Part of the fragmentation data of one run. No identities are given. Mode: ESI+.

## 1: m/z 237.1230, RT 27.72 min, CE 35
{"ions": [[119.952,1.00],[191.108,0.04],[219.047,0.03],[220.038,0.03]]}

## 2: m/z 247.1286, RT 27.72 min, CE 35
{"ions": [[132.039,0.03],[183.056,0.07],[187.069,0.04],[201.099,0.44],[210.860,0.26],[212.013,0.09],[228.991,1.00],[230.132,0.05]]}

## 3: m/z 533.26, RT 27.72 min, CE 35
{"ions": [[185.063,0.03],[202.979,0.03],[251.137,0.07],[315.133,0.13],[316.099,0.11],[334.242,0.11],[356.202,0.04],[367.308,0.09],[374.273,0.03],[376.887,0.07],[383.115,0.02],[384.201,0.28],[385.261,0.02],[386.368,0.02],[387.201,0.04],[396.303,0.02],[400.786,0.03],[402.214,0.64],[405.220,0.11],[414.304,0.04],[425.471,0.02],[432.433,0.09],[433.453,0.14],[454.504,0.07],[460.376,0.02],[471.691,0.02],[472.397,0.04],[479.221,0.05],[480.756,0.07],[497.274,0.12],[514.689,0.16],[515.360,1.00],[516.474,0.04],[523.261,0.03],[524.213,0.19],[524.959,0.03]]}

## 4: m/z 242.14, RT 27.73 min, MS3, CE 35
{"ions": [[82.917,0.06],[129.022,0.06],[196.077,1.00],[224.030,0.03]]}

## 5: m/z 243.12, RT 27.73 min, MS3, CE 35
{"ions": [[132.050,0.09],[196.980,1.00],[198.008,0.01],[224.973,0.70]]}

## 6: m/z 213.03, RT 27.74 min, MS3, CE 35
{"ions": [[185.120,1.00]]}

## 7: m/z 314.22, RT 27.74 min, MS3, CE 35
{"ions": [[182.804,0.01],[201.123,0.47],[212.735,0.03],[215.093,1.00],[229.165,0.93],[243.027,0.42],[247.275,0.02],[269.884,0.02],[296.391,0.01],[299.700,0.06],[310.645,0.01]]}

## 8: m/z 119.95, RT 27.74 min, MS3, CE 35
{"ions": [[91.007,0.18],[93.050,1.00],[103.022,0.93]]}

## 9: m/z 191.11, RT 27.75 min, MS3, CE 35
{"ions": [[119.986,1.00]]}

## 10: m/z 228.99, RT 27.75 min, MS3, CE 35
{"ions": [[168.862,0.03],[183.013,0.24],[187.064,0.29],[201.130,0.46],[210.898,1.00],[212.036,0.86]]}

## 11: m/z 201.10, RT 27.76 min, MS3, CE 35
{"ions": [[85.926,0.22],[97.925,0.01],[114.910,0.05],[133.039,0.11],[138.046,0.09],[141.040,0.32],[155.016,0.03],[156.133,0.24],[166.096,0.02],[183.025,1.00],[184.010,0.17]]}

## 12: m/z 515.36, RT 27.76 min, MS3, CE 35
{"ions": [[212.021,0.05],[219.431,0.05],[243.055,0.04],[251.117,0.04],[256.307,0.04],[270.274,0.04],[296.912,0.09],[316.152,0.22],[341.247,0.28],[351.189,0.07],[356.266,0.06],[366.194,0.10],[369.193,0.37],[377.357,0.06],[384.235,0.23],[387.132,0.45],[394.945,0.07],[396.352,0.24],[397.545,0.04],[398.319,0.04],[401.289,0.03],[402.269,0.19],[408.123,0.21],[426.227,0.16],[434.080,0.14],[444.302,0.20],[451.271,0.38],[452.122,0.19],[461.139,0.04],[469.337,0.65],[479.292,0.70],[480.242,0.06],[483.403,0.03],[497.240,1.00],[498.224,0.19],[506.816,0.09]]}

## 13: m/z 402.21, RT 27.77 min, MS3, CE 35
{"ions": [[126.826,0.01],[128.881,0.02],[157.222,0.02],[159.103,0.02],[198.041,0.03],[200.036,0.05],[203.212,0.04],[216.109,0.03],[217.740,0.02],[239.287,0.01],[252.075,0.02],[256.054,0.08],[257.388,0.01],[274.138,0.11],[313.188,0.02],[331.090,0.08],[338.910,0.05],[356.154,0.06],[357.375,0.03],[366.080,0.02],[367.188,0.02],[374.243,0.05],[384.213,1.00],[385.405,0.01]]}

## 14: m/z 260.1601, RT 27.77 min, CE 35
{"ions": [[242.161,1.00],[243.139,0.84]]}

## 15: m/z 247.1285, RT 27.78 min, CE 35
{"ions": [[132.086,0.04],[182.989,0.05],[187.075,0.03],[201.170,0.46],[210.843,0.24],[212.013,0.09],[228.997,1.00],[230.034,0.05]]}

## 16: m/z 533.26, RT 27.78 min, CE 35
{"ions": [[184.956,0.04],[203.025,0.02],[251.161,0.04],[270.056,0.02],[274.141,0.03],[314.175,0.02],[315.149,0.12],[316.266,0.07],[334.198,0.10],[356.189,0.03],[367.025,0.06],[367.800,0.07],[374.215,0.03],[376.976,0.16],[384.170,0.26],[387.195,0.04],[402.237,0.53],[403.405,0.02],[405.231,0.10],[410.202,0.02],[414.258,0.03],[426.177,0.02],[432.384,0.20],[433.340,0.14],[452.140,0.02],[454.380,0.07],[459.827,0.03],[471.862,0.07],[479.311,0.05],[480.763,0.06],[496.674,0.03],[497.406,0.08],[505.448,0.02],[515.249,1.00],[524.245,0.31],[524.934,0.12]]}

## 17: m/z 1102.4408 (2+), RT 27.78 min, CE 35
{"ions": [[1870.618,0.05],[1876.279,0.09],[1887.541,0.10],[1892.307,1.00],[1897.154,0.07],[1900.353,0.05],[1910.918,0.12],[1921.503,0.10],[1923.959,0.14],[1929.272,0.15],[1929.966,0.07],[1932.968,0.08],[1940.525,0.09],[1942.380,0.43],[1948.556,0.07],[1949.406,0.57],[1950.214,0.10],[1953.387,0.12],[1954.780,0.06],[1963.067,0.09],[1963.913,0.12],[1965.433,0.07],[1972.074,0.15],[1976.371,0.07],[1978.368,0.60],[1979.472,0.29],[1984.263,0.68],[1986.644,0.04],[1988.045,0.13],[1991.169,0.26],[1991.842,0.34],[1992.570,0.38],[1993.578,0.17],[1997.631,0.13],[1998.333,0.05],[1999.235,0.18]]}

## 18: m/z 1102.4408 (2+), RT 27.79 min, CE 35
{"ions": [[1021.435,0.06],[1668.619,0.05],[1753.866,0.28],[1779.603,0.05],[1804.878,0.04],[1830.616,0.26],[1846.668,0.34],[1863.481,0.14],[1869.967,0.05],[1871.858,0.05],[1878.727,0.11],[1886.016,0.08],[1890.601,0.17],[1903.400,0.08],[1909.092,0.09],[1914.191,0.04],[1917.044,0.04],[1921.467,0.04],[1923.472,0.04],[1925.104,0.14],[1927.719,0.06],[1931.209,0.21],[1938.421,0.16],[1939.686,0.08],[1940.997,0.06],[1965.575,0.07],[1971.178,0.04],[1975.486,0.04],[1978.707,0.64],[1980.812,0.08],[1981.553,0.48],[1988.533,0.11],[1990.505,0.07],[1992.886,0.16],[1997.034,1.00],[1998.280,0.33]]}

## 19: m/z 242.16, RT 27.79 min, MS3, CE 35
{"ions": [[82.864,0.10],[128.997,0.06],[196.039,1.00],[224.023,0.04]]}

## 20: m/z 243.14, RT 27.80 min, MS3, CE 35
{"ions": [[131.960,0.12],[197.076,1.00],[225.068,0.78]]}

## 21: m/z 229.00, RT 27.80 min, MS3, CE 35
{"ions": [[168.986,0.01],[182.990,0.26],[187.105,0.26],[201.148,0.49],[210.876,1.00],[212.093,0.74]]}

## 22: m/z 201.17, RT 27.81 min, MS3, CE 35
{"ions": [[85.993,0.25],[87.894,0.01],[97.957,0.01],[115.018,0.05],[133.032,0.09],[138.126,0.05],[141.022,0.35],[145.066,0.01],[155.470,0.06],[156.131,0.21],[182.994,1.00],[184.050,0.18]]}

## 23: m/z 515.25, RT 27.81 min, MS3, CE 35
{"ions": [[183.970,0.03],[199.866,0.08],[243.195,0.04],[285.063,0.05],[298.051,0.07],[303.216,0.08],[316.177,0.10],[331.266,0.06],[341.268,0.36],[351.130,0.08],[356.072,0.10],[366.124,0.04],[369.247,0.28],[377.180,0.05],[383.577,0.06],[384.324,0.15],[387.186,0.46],[396.323,0.19],[402.239,0.17],[408.026,0.09],[426.235,0.10],[433.630,0.05],[434.308,0.08],[444.308,0.30],[451.284,0.34],[452.268,0.12],[461.096,0.04],[469.373,0.32],[475.813,0.04],[479.301,0.70],[480.276,0.05],[487.547,0.04],[497.292,1.00],[498.408,0.05],[506.811,0.09],[509.369,0.06]]}

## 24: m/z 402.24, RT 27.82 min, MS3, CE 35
{"ions": [[155.075,0.02],[181.099,0.01],[200.105,0.07],[203.018,0.03],[212.141,0.01],[216.170,0.02],[235.187,0.03],[238.910,0.02],[243.885,0.01],[256.256,0.04],[269.002,0.01],[274.166,0.21],[287.313,0.02],[295.262,0.01],[297.009,0.01],[311.181,0.01],[313.184,0.01],[329.271,0.01],[331.020,0.06],[356.157,0.15],[366.311,0.03],[367.132,0.12],[374.098,0.07],[384.246,1.00],[386.253,0.02]]}

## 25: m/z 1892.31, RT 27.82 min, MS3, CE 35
{"ions": [[1087.205,0.07],[1261.978,0.10],[1558.516,0.17],[1699.361,0.10],[1725.978,0.04],[1773.146,0.09],[1794.557,0.21],[1795.355,0.20],[1822.372,0.06],[1822.972,0.10],[1824.389,0.12],[1828.873,0.17],[1829.501,0.04],[1834.644,0.06],[1837.158,0.55],[1837.944,0.15],[1846.060,0.05],[1848.304,1.00],[1853.012,0.13],[1854.452,0.37],[1869.877,0.11],[1872.417,0.09],[1875.286,0.08],[1877.908,0.37],[1878.693,0.08],[1881.189,0.14],[1887.880,0.23]]}

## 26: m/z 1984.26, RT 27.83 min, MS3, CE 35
{"ions": [[1757.944,0.41],[1801.074,0.11],[1825.988,0.07],[1828.476,0.07],[1843.553,0.36],[1844.826,0.08],[1854.103,0.07],[1864.300,0.07],[1875.413,0.09],[1880.406,0.21],[1884.329,0.28],[1886.399,0.12],[1888.549,0.08],[1898.163,0.15],[1900.187,0.09],[1910.568,0.76],[1914.599,1.00],[1916.865,0.49],[1927.020,0.08],[1934.763,0.45],[1945.917,0.40],[1950.391,0.19],[1951.071,0.21],[1951.882,0.11],[1957.384,0.11],[1959.737,0.21],[1961.728,0.56],[1962.410,0.17],[1964.286,0.89],[1968.050,0.08],[1969.332,0.14],[1972.569,0.07],[1973.222,0.18],[1977.342,0.43],[1977.962,0.13],[1979.103,0.63]]}

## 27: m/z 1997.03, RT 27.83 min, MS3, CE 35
{"ions": [[1669.996,0.02],[1841.705,0.01],[1855.896,0.07],[1860.260,0.02],[1874.186,0.03],[1895.746,0.02],[1906.526,0.02],[1910.201,0.01],[1916.878,0.02],[1930.871,0.07],[1933.272,0.01],[1934.654,0.01],[1936.966,0.01],[1941.728,1.00],[1942.609,0.03],[1944.133,0.03],[1946.073,0.02],[1946.859,0.02],[1947.477,0.05],[1948.429,0.04],[1951.470,0.12],[1963.865,0.37],[1964.808,0.01],[1969.152,0.02],[1970.309,0.02],[1973.153,0.02],[1975.006,0.02],[1976.466,0.02],[1977.427,0.20],[1978.655,0.07],[1979.285,0.07],[1980.801,0.20],[1985.707,0.02],[1988.207,0.08],[1989.248,0.03],[1994.280,0.10]]}

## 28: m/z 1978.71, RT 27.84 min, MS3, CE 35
{"ions": [[1754.330,0.03],[1808.119,0.05],[1845.391,0.03],[1867.544,0.06],[1878.424,0.23],[1882.679,0.02],[1890.978,0.04],[1891.821,0.04],[1892.917,0.03],[1894.697,0.21],[1898.148,0.03],[1902.182,0.03],[1906.346,0.44],[1907.274,0.08],[1914.489,0.23],[1917.135,0.03],[1920.706,0.02],[1921.949,0.05],[1924.648,0.04],[1926.409,0.29],[1927.599,0.10],[1929.029,0.04],[1931.705,0.33],[1938.407,0.10],[1939.442,0.02],[1940.765,1.00],[1943.969,0.23],[1954.405,0.09],[1957.893,0.05],[1959.032,0.04],[1964.935,0.82],[1967.901,0.07],[1969.933,0.03],[1972.283,0.51],[1973.003,0.13],[1973.717,0.09]]}

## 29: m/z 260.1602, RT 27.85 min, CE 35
{"ions": [[242.154,1.00],[243.141,0.92]]}

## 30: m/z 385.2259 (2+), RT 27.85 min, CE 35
{"ions": [[156.932,0.01],[185.133,0.07],[187.168,0.02],[212.975,0.28],[254.123,0.01],[270.311,0.04],[279.148,0.33],[288.277,0.02],[296.122,0.01],[328.178,0.01],[366.275,0.01],[367.410,0.03],[368.312,0.02],[376.078,0.04],[376.872,0.01],[442.219,0.02],[499.667,0.01],[542.474,0.01],[556.398,0.02],[557.425,1.00],[558.328,0.02]]}

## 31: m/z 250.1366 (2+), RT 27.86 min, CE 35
{"ions": [[109.972,0.01],[120.026,0.04],[156.092,0.07],[219.063,1.00],[230.082,0.01],[231.978,0.01],[235.120,0.93],[236.221,0.01],[241.021,0.02],[352.213,0.07]]}

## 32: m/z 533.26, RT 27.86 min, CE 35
{"ions": [[185.048,0.05],[274.267,0.03],[314.086,0.04],[315.124,0.18],[316.235,0.10],[334.142,0.16],[356.056,0.03],[367.100,0.04],[367.957,0.13],[369.160,0.02],[374.179,0.03],[376.870,0.24],[382.991,0.03],[384.193,0.38],[387.286,0.04],[402.237,0.56],[403.378,0.04],[405.233,0.12],[423.372,0.03],[426.168,0.03],[432.389,0.31],[433.276,0.19],[433.910,0.02],[441.240,0.04],[454.391,0.10],[455.329,0.03],[459.810,0.05],[471.860,0.03],[479.279,0.06],[480.850,0.10],[497.277,0.13],[514.616,0.13],[515.349,1.00],[516.436,0.05],[523.622,0.06],[524.560,0.41]]}

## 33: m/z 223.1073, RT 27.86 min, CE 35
{"ions": [[119.957,1.00],[206.092,0.04]]}

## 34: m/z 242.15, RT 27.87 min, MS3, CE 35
{"ions": [[82.926,0.07],[128.939,0.05],[196.097,1.00],[224.034,0.03]]}

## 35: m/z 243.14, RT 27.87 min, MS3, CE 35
{"ions": [[131.924,0.11],[197.101,1.00],[225.062,0.69]]}

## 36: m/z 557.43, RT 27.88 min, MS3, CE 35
{"ions": [[177.123,0.04],[195.090,0.06],[213.219,0.02],[217.063,0.04],[222.118,0.06],[223.072,0.02],[226.153,0.23],[236.268,0.03],[240.140,0.15],[258.190,0.07],[283.423,0.02],[284.139,0.03],[289.145,0.06],[297.172,0.02],[323.272,0.35],[337.355,0.08],[341.290,0.03],[345.285,0.07],[347.391,0.02],[355.363,0.10],[363.287,0.28],[365.164,0.02],[372.314,0.02],[408.398,0.07],[416.324,0.18],[424.328,0.06],[429.117,0.02],[434.399,0.52],[442.263,0.06],[452.314,0.34],[460.390,1.00],[470.388,0.53],[488.691,0.04],[495.320,0.15],[521.417,0.08],[539.459,0.79]]}

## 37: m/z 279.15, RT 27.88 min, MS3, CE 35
{"ions": [[105.706,0.02],[216.996,0.06],[217.669,0.05],[226.659,0.09],[235.636,0.28],[270.294,1.00]]}

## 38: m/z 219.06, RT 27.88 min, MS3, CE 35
{"ions": [[71.950,0.07],[100.023,0.01],[120.023,1.00],[174.122,0.10]]}

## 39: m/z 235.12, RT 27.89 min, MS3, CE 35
{"ions": [[69.973,0.05],[95.066,0.01],[109.949,0.48],[122.138,0.04],[137.977,0.17],[162.102,0.85],[164.406,0.02],[166.065,1.00],[174.210,0.02],[189.927,0.38],[207.134,0.73],[217.111,0.13],[218.087,0.07]]}

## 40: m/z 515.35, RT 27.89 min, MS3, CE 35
{"ions": [[136.724,0.05],[184.066,0.07],[243.383,0.21],[258.030,0.07],[269.153,0.12],[299.184,0.11],[304.365,0.06],[312.395,0.05],[316.272,0.54],[317.225,0.07],[341.060,0.30],[346.214,0.09],[356.234,0.07],[367.417,0.05],[368.509,0.05],[369.244,0.34],[377.152,0.05],[380.219,0.06],[383.994,0.28],[384.638,0.11],[387.211,0.39],[395.219,0.42],[398.263,0.08],[399.053,0.05],[402.175,0.07],[426.291,0.27],[434.118,0.20],[444.438,0.38],[451.318,0.83],[469.393,0.58],[479.168,0.57],[480.635,0.07],[497.309,1.00],[498.147,0.20],[506.180,0.19],[507.266,0.05]]}

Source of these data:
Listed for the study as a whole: food metagenome, blank sample
Mass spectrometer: LTQ-FT (Thermo Fisher Scientific)
Sample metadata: organism: food metagenome; food: Natto
Project: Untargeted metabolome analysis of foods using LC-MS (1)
